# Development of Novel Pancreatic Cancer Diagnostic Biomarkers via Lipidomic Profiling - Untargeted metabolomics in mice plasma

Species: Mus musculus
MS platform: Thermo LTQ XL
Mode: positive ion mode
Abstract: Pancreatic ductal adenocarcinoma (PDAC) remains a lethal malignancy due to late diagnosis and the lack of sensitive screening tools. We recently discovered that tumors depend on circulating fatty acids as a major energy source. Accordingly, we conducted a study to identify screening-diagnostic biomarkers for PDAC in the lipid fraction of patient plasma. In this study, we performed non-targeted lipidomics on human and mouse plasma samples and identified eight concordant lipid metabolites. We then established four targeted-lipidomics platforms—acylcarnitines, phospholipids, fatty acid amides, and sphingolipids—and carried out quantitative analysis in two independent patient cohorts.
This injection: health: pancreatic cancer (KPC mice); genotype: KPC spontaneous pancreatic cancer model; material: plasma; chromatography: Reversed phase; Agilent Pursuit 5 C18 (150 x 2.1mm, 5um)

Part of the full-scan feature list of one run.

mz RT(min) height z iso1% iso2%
145.016 2.32 1.3e6 - - -
199.168 2.44 5.5e5 - - -
415.264 2.57 5.6e5 - - -
157.083 2.58 6.9e5 - - -
461.306 2.59 1.4e6 - - -
274.273 2.62 9.1e5 - - -
235.168 2.65 5.8e5 - - -
239.199 2.72 4.8e5 - - -
288.288 2.79 6.2e6 1 19 -
281.171 2.87 5.8e6 1 14 -
260.231 2.87 1.7e6 - - -
259.189 2.88 8.8e6 1 15 -
185.116 2.89 7.2e5 - - -
301.140 2.93 6.9e6 1 16 -
149.023 2.93 3.8e6 - - -
279.158 2.94 6.3e6 1 17 -
205.084 2.94 1.8e6 - - -
393.309 3.06 4.3e7 1 25 3
415.291 3.06 4.7e6 1 24 -
290.283 3.09 5.7e6 1 22 -
352.305 3.14 3.7e6 - - -
349.233 3.16 1.7e6 - - -
344.278 3.16 1.4e6 - - -
357.277 3.16 9.9e5 - - -
69.069 3.27 2.0e6 - - -
309.202 3.28 4.2e7 1 18 -
199.168 3.28 3.9e7 1 13 -
287.220 3.28 2.5e7 1 18 -
304.247 3.28 2.0e7 1 17 -
111.116 3.28 1.4e7 1 10 -
325.176 3.28 2.7e6 - - -
329.257 3.38 8.7e5 - - -
205.085 3.40 9.4e5 - - -
302.143 3.40 7.4e5 - - -
179.063 3.40 6.4e5 - - -
135.101 3.48 8.8e5 - - -
468.306 3.48 8.2e5 - - -
590.486 3.52 1.1e6 - - -
122.125 3.52 1.0e6 - - -
280.161 3.52 6.8e5 - - -
518.321 3.52 1.0e6 - - -
157.083 3.55 6.0e5 - - -
351.321 3.56 8.8e5 - - -
494.321 3.60 3.0e6 1 25 -
566.319 3.62 7.1e5 - - -
569.340 3.62 6.9e5 - - -
228.231 3.67 2.3e6 - - -
316.320 3.70 2.5e6 - - -
568.337 3.71 3.9e6 1 31 -
566.318 3.72 1.0e6 - - -
544.337 3.74 7.9e6 1 30 -
520.337 3.77 2.3e7 1 29 5
200.200 3.77 2.4e6 - - -
542.318 3.79 2.2e6 1 27 -
214.252 3.84 1.8e6 - - -
79.075 3.85 1.7e6 - - -
281.171 3.90 9.9e5 - - -
309.250 3.90 8.8e5 - - -
255.242 3.91 8.7e6 1 17 -
301.140 3.91 2.3e6 - - -
522.352 3.94 3.5e6 1 27 -
496.337 3.97 4.6e7 1 26 4
991.668 3.97 8.6e5 - - -
518.319 4.01 3.5e6 1 26 -
337.272 4.02 2.0e6 - - -
355.282 4.02 1.8e6 - - -
377.264 4.02 1.6e6 - - -
280.262 4.03 1.3e6 - - -
242.246 4.06 1.5e6 - - -
522.352 4.08 1.7e7 1 28 -
544.335 4.08 1.9e6 - - -
318.314 4.10 2.6e6 - - -
316.320 4.13 2.4e6 - - -
269.257 4.14 3.2e6 - - -
256.262 4.19 2.2e7 1 18 -
230.247 4.19 9.7e6 - - -
325.309 4.19 8.0e6 1 20 -
365.301 4.19 4.2e6 - - -
301.140 4.19 2.5e6 - - -
279.158 4.20 3.1e6 - - -
283.262 4.22 2.2e6 - - -
510.353 4.22 1.5e6 - - -
282.278 4.26 2.0e7 1 18 -
304.260 4.26 2.5e6 - - -
149.022 4.27 1.9e6 - - -
228.231 4.29 4.0e7 1 15 -
270.278 4.29 2.9e6 - - -
379.280 4.29 2.8e6 - - -
339.288 4.29 2.3e6 - - -
353.264 4.30 1.5e6 - - -
242.246 4.35 1.5e6 - - -
283.273 4.36 5.1e7 1 19 -
240.267 4.37 2.8e6 - - -
337.281 4.37 1.2e7 1 20 -
379.280 4.38 1.3e6 - - -
546.350 4.40 5.2e6 1 29 -
524.368 4.41 1.9e7 1 29 5
356.293 4.41 1.6e6 - - -
298.309 4.47 3.7e6 - - -
242.247 4.51 5.3e6 - - -
228.195 4.53 2.5e6 - - -
270.278 4.55 1.1e7 1 19 -
301.140 4.56 1.8e6 - - -
297.288 4.59 3.4e6 - - -
371.100 4.60 6.0e6 - - -
546.350 4.62 2.4e6 - - -
413.264 4.64 1.7e7 1 25 -
332.293 4.64 4.6e6 - - -
306.275 4.64 4.3e6 - - -
284.293 4.64 1.3e7 1 19 -
391.283 4.66 2.3e7 1 26 -
149.023 4.66 4.2e6 - - -
279.158 4.66 3.4e6 - - -
473.315 4.69 5.8e6 - - -
371.314 4.70 1.0e7 1 24 -
310.309 4.71 6.4e6 - - -
393.296 4.71 6.2e6 - - -
358.309 4.73 4.6e6 - - -
312.325 4.74 4.7e6 - - -
256.262 4.76 7.8e7 1 18 -
298.309 4.76 2.2e6 - - -
336.324 4.82 1.2e6 - - -
365.312 4.83 1.1e7 1 20 -
381.286 4.83 1.9e6 - - -
311.304 4.84 5.0e7 1 21 -
268.299 4.84 2.5e6 - - -
230.247 4.90 9.7e5 - - -
419.306 4.91 2.8e6 - - -
244.262 4.92 8.8e5 - - -
301.140 4.93 2.1e6 - - -
281.171 4.93 1.1e6 - - -
79.075 4.94 9.3e5 - - -
326.340 4.95 8.2e6 1 23 -
462.144 4.99 1.9e6 - - -
445.118 4.99 1.6e6 - - -
280.262 4.99 1.3e6 - - -
282.278 4.99 1.3e6 - - -
270.278 5.01 8.3e6 1 19 -
298.309 5.03 2.2e7 1 20 -
407.384 5.04 7.4e6 1 22 -
320.291 5.04 1.5e6 - - -
352.356 5.05 1.0e6 - - -
179.063 5.07 2.2e6 - - -
312.325 5.07 2.1e6 - - -
340.356 5.07 9.6e5 - - -
104.106 5.07 9.8e5 - - -
505.343 5.10 1.5e6 - - -
338.340 5.16 4.7e7 1 23 -
435.358 5.16 4.4e7 1 28 4
360.322 5.16 1.0e7 1 24 -
323.233 5.16 4.1e6 - - -
211.108 5.16 1.7e6 - - -
98.984 5.17 2.6e6 - - -
869.711 5.17 1.7e6 - - -
457.339 5.18 8.2e6 1 24 -
366.321 5.23 2.7e6 - - -
340.355 5.25 8.5e6 1 23 -
284.293 5.27 8.5e7 1 20 -
391.282 5.30 2.3e6 - - -
279.158 5.30 2.3e6 - - -
149.023 5.30 1.6e6 - - -
421.323 5.30 3.0e6 - - -
259.189 5.32 1.8e6 - - -
400.340 5.32 1.3e6 - - -
298.309 5.34 3.1e6 - - -
536.163 5.36 1.1e6 - - -
340.320 5.38 8.7e5 - - -
104.106 5.41 9.6e5 - - -
242.283 5.45 5.3e6 1 17 -
259.189 5.45 1.2e6 - - -
463.316 5.53 3.8e6 - - -
308.293 5.53 2.3e6 - - -
427.367 5.55 1.9e6 - - -
341.267 5.56 9.4e5 - - -
313.236 5.57 1.6e6 - - -
447.342 5.57 1.7e7 1 28 -
871.697 5.57 9.6e5 - - -
425.360 5.58 4.6e7 1 29 -
281.210 5.59 3.9e6 - - -
682.631 5.59 2.1e6 - - -
155.069 5.59 1.2e6 - - -
312.325 5.60 9.9e5 - - -
396.418 5.64 9.8e5 - - -
326.340 5.68 1.0e6 - - -
366.371 5.68 9.7e5 - - -
259.208 5.69 1.2e6 - - -
79.075 5.75 7.7e5 - - -
259.189 5.76 1.2e6 - - -
281.177 5.79 1.3e6 - - -
322.309 5.81 8.7e5 - - -
258.278 5.82 4.3e7 1 18 -
259.205 5.82 1.4e6 - - -
442.352 5.83 6.9e6 1 25 -
312.325 5.85 1.7e6 - - -
413.264 5.87 7.6e5 - - -
209.051 5.87 6.9e5 - - -
391.282 5.91 9.4e5 - - -
301.140 5.95 3.0e6 - - -
281.171 5.95 1.7e6 - - -
259.189 5.95 1.4e6 - - -
195.035 6.00 5.7e5 - - -
279.158 6.01 1.7e6 - - -
302.143 6.01 4.4e5 - - -
149.023 6.05 1.2e6 - - -
115.258 6.05 5.4e5 - - -
135.101 6.06 4.4e5 - - -
368.350 6.08 8.8e5 - - -
185.092 6.10 3.9e5 - - -
756.550 6.13 1.0e6 1 48 -
256.262 6.13 3.8e5 - - -
115.261 6.14 4.6e5 - - -
806.566 6.18 5.0e5 - - -
424.449 6.22 1.3e6 - - -
115.263 6.23 4.4e5 - - -
782.566 6.30 1.7e6 1 49 -
663.450 6.32 8.0e6 1 43 10
354.371 6.32 5.4e5 - - -
685.431 6.33 1.0e6 - - -
379.352 6.34 1.2e7 1 22 -
104.106 6.34 9.8e5 - - -
703.571 6.35 3.8e6 1 40 -
115.263 6.36 9.3e5 - - -
806.565 6.40 2.5e6 1 50 -
284.293 6.46 4.7e5 - - -
782.566 6.52 2.2e6 1 49 12
804.548 6.52 2.1e5 - - -
135.101 6.55 1.7e5 - - -
808.581 6.58 3.0e5 - - -
145.877 6.61 2.4e5 - - -
77.160 6.61 1.8e5 - - -
93.362 6.61 1.7e5 - - -
760.572 6.65 3.1e5 - - -
145.865 6.67 1.9e5 - - -
256.262 6.70 1.6e5 - - -
115.243 6.74 3.3e5 - - -
433.322 6.77 2.2e5 - - -
185.092 6.77 2.0e5 - - -
806.562 6.78 1.7e5 - - -
122.125 6.85 2.8e5 - - -
195.035 6.85 2.7e5 - - -
281.171 6.87 3.6e5 - - -
452.480 6.91 1.5e6 1 34 -
758.565 6.95 3.7e6 1 44 11
784.581 6.95 1.7e6 1 52 -
782.566 6.95 8.5e5 - - -
810.597 6.95 5.3e5 - - -
369.349 6.96 1.2e7 1 28 -
806.565 6.96 4.0e5 - - -
104.106 7.00 7.3e5 - - -
149.022 7.02 6.5e5 - - -
301.139 7.03 1.1e6 - - -
259.203 7.03 8.6e5 - - -
279.157 7.03 8.4e5 - - -
391.282 7.03 6.0e5 - - -
281.171 7.03 5.1e5 - - -
272.293 7.04 1.2e6 - - -
768.586 7.04 5.4e5 - - -
284.293 7.07 3.4e5 - - -
259.281 7.08 8.1e5 - - -
734.566 7.11 6.2e5 - - -
834.597 7.11 5.9e5 1 54 -
760.582 7.18 1.8e6 1 45 -
185.092 7.24 3.7e5 - - -
143.045 7.24 3.2e5 - - -
115.014 7.24 2.0e5 - - -
810.596 7.33 1.3e6 1 51 -
149.022 7.36 1.9e5 - - -
145.886 7.40 2.1e5 - - -
786.596 7.43 2.1e6 1 47 13
421.399 7.49 3.8e5 - - -
808.579 7.49 2.8e5 - - -
259.199 7.62 6.5e5 - - -
104.106 7.67 5.4e5 - - -
480.511 7.76 4.5e6 1 35 -
259.281 7.80 6.7e5 - - -
135.101 7.80 4.0e5 - - -
259.203 7.81 8.7e5 - - -
104.106 7.87 6.4e5 - - -
270.314 7.88 6.2e6 1 20 -
143.045 7.88 5.2e5 - - -
195.035 7.96 3.9e5 - - -
391.282 8.07 4.7e5 - - -
286.309 8.08 3.4e7 1 19 -
143.045 8.14 4.9e5 - - -
788.613 8.15 7.0e5 - - -
230.247 8.15 4.0e5 - - -
259.202 8.25 1.0e6 - - -
494.527 8.25 7.3e5 - - -
288.316 8.25 5.9e5 - - -
104.106 8.27 6.7e5 - - -
461.354 8.29 5.3e5 - - -
259.189 8.43 1.2e6 - - -
259.268 8.51 8.9e5 - - -
104.106 8.66 8.8e5 - - -
647.456 8.71 1.8e6 - - -
259.203 8.72 1.4e6 - - -
508.542 8.79 5.8e6 1 36 -
104.106 8.79 6.6e5 - - -
482.951 8.87 9.2e5 2 69 -
464.449 8.99 5.0e6 - - -
369.350 8.99 8.1e5 - - -
272.293 8.99 6.9e5 - - -
463.445 9.01 1.8e7 - - -
259.281 9.01 1.1e6 - - -
309.202 9.07 6.0e5 - - -
522.558 9.15 6.3e5 - - -
259.200 9.26 1.2e6 - - -
483.453 9.36 5.2e5 - - -
259.189 9.54 1.3e6 - - -
259.281 9.65 1.3e6 - - -
536.574 10.10 4.6e6 1 36 -
601.546 10.16 1.0e6 - - -
259.203 10.19 1.4e6 - - -
391.282 10.19 9.4e5 - - -
279.158 10.31 1.7e6 - - -
494.526 10.31 6.4e5 - - -
104.106 10.42 5.9e5 - - -
258.278 10.44 6.8e6 - - -
149.022 10.50 1.2e6 - - -
259.264 10.50 1.0e6 - - -
383.815 10.60 6.6e5 - - -
272.293 10.70 6.0e5 - - -
578.620 10.85 6.3e5 - - -
171.098 11.10 4.7e5 - - -
461.354 11.26 5.6e5 - - -
115.014 11.29 5.8e5 - - -
461.354 11.49 4.9e5 - - -
259.189 11.62 1.4e6 - - -
719.571 11.62 8.3e5 - - -
369.350 11.68 1.0e6 - - -
629.577 11.85 9.5e5 - - -
393.296 12.03 7.4e5 - - -
83.046 12.03 6.3e5 - - -
226.950 12.03 5.8e5 - - -
522.558 12.07 8.8e5 - - -
83.046 12.22 5.9e5 - - -
282.174 12.54 5.4e5 - - -
83.046 12.54 5.1e5 - - -
414.267 12.63 4.6e5 - - -
171.098 12.70 5.9e5 - - -
879.738 12.72 6.3e5 - - -
209.051 12.75 1.2e6 - - -
879.738 12.95 5.0e5 - - -
83.046 13.00 6.8e5 - - -
83.046 13.12 6.3e5 - - -
226.950 13.12 5.0e5 - - -
171.098 13.19 4.9e5 - - -
369.349 13.30 4.4e6 1 30 -
695.571 13.31 3.0e6 1 47 -
533.524 13.38 8.5e6 1 32 -
226.950 13.38 6.3e5 - - -
171.098 13.88 5.8e5 - - -
393.296 14.10 7.8e5 - - -
281.171 14.27 3.9e6 1 15 -
309.202 14.27 9.4e5 - - -
83.046 14.27 5.8e5 - - -
83.046 14.33 6.4e5 - - -
83.046 14.52 7.0e5 - - -
302.143 14.62 1.3e6 - - -
365.301 14.72 1.0e6 - - -
413.264 14.73 2.1e6 1 25 -
158.963 14.74 6.0e5 - - -
83.046 15.12 7.5e5 - - -
369.350 15.48 4.7e6 1 28 -
671.571 15.49 4.3e6 - - -
672.573 15.51 2.0e6 - - -
185.092 15.74 1.5e6 - - -
143.045 15.74 1.2e6 - - -
115.014 15.77 7.7e5 - - -
561.555 16.02 1.8e6 - - -
83.046 16.13 6.6e5 - - -
282.174 16.22 4.9e5 - - -
301.140 16.62 8.2e6 - - -
414.267 16.62 4.9e5 - - -
83.046 16.72 5.7e5 - - -
282.174 16.76 5.5e5 - - -
414.267 16.87 5.0e5 - - -
171.098 17.14 6.3e5 - - -
195.035 17.30 7.1e5 - - -
466.532 17.34 5.1e5 - - -
179.063 17.43 3.4e5 - - -
83.046 17.55 1.2e6 - - -
158.963 17.56 2.3e6 - - -
90.976 17.56 1.2e6 - - -
226.950 17.56 3.2e6 - - -
118.122 17.56 4.6e5 - - -
294.937 17.57 6.8e5 - - -
134.117 17.57 5.3e5 - - -
362.925 17.57 5.3e5 - - -
220.933 17.64 5.2e5 - - -
185.092 17.68 3.9e5 - - -
145.016 17.73 6.8e6 - - -
161.065 17.73 1.1e6 - - -
177.043 17.73 7.9e5 - - -
163.027 17.73 4.4e5 - - -
205.074 17.74 5.8e6 1 8 -
189.096 17.74 3.6e6 1 12 -
129.039 17.74 8.7e5 - - -
191.022 17.74 7.5e5 - - -
274.974 17.74 5.8e5 - - -
